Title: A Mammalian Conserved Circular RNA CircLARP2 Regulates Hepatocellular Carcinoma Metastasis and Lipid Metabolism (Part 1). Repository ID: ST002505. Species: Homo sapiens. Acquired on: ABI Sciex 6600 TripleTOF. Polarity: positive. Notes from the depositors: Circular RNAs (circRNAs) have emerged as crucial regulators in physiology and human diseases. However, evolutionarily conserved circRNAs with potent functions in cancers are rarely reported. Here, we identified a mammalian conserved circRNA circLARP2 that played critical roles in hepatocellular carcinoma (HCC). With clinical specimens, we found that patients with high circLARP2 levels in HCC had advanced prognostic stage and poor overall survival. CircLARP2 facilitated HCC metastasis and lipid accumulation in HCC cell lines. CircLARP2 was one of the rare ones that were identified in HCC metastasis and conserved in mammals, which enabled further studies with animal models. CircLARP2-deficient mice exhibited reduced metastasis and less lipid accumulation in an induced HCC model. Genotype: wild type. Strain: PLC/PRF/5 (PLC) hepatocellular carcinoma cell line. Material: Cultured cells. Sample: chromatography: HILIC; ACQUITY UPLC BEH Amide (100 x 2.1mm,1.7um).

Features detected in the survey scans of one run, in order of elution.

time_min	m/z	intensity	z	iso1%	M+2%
0.18	307.095	2.9e3	1	24	-
0.33	668.068	3.1e3	1	44	16
0.35	491.291	1.3e4	1	29	6
0.35	694.134	2.3e3	1	52	15
0.38	355.062	9.6e3	1	22	-
0.38	369.350	4.9e3	1	27	-
0.38	311.124	3.6e3	-	-	-
0.40	419.233	1.8e4	1	25	-
0.40	476.299	1.1e4	1	15	-
0.40	363.170	1.0e4	1	22	-
0.40	497.278	4.7e3	-	-	-
0.40	520.352	3.8e3	-	-	-
0.41	319.284	3.5e3	-	-	-
0.42	487.295	5.6e3	-	-	-
0.42	380.333	2.3e3	-	-	-
0.44	701.405	6.2e3	1	51	-
0.44	721.502	5.4e3	1	71	-
0.44	1195.814	5.0e3	-	-	-
0.44	731.414	3.2e3	-	-	-
0.45	445.116	1.7e4	1	31	-
0.45	723.515	1.7e4	1	46	-
0.45	758.214	1.6e4	-	-	-
0.45	740.541	1.6e4	-	-	-
0.45	654.331	1.4e4	-	-	-
0.45	806.506	1.3e4	1	43	-
0.45	261.148	1.3e4	-	-	-
0.45	661.388	1.3e4	1	61	-
0.45	759.217	1.2e4	-	-	-
0.45	407.380	1.1e4	-	-	-
0.45	686.432	1.1e4	1	38	-
0.45	259.166	1.1e4	-	-	-
0.45	768.576	1.0e4	-	-	-
0.45	539.157	1.0e4	-	-	-
0.45	427.338	1.0e4	-	-	-
0.45	769.577	8.5e3	-	-	-
0.45	751.548	8.4e3	1	48	-
0.45	355.070	7.6e3	-	-	-
0.45	419.309	5.8e3	-	-	-
0.45	371.098	5.8e3	-	-	-
0.45	218.499	5.4e3	-	-	-
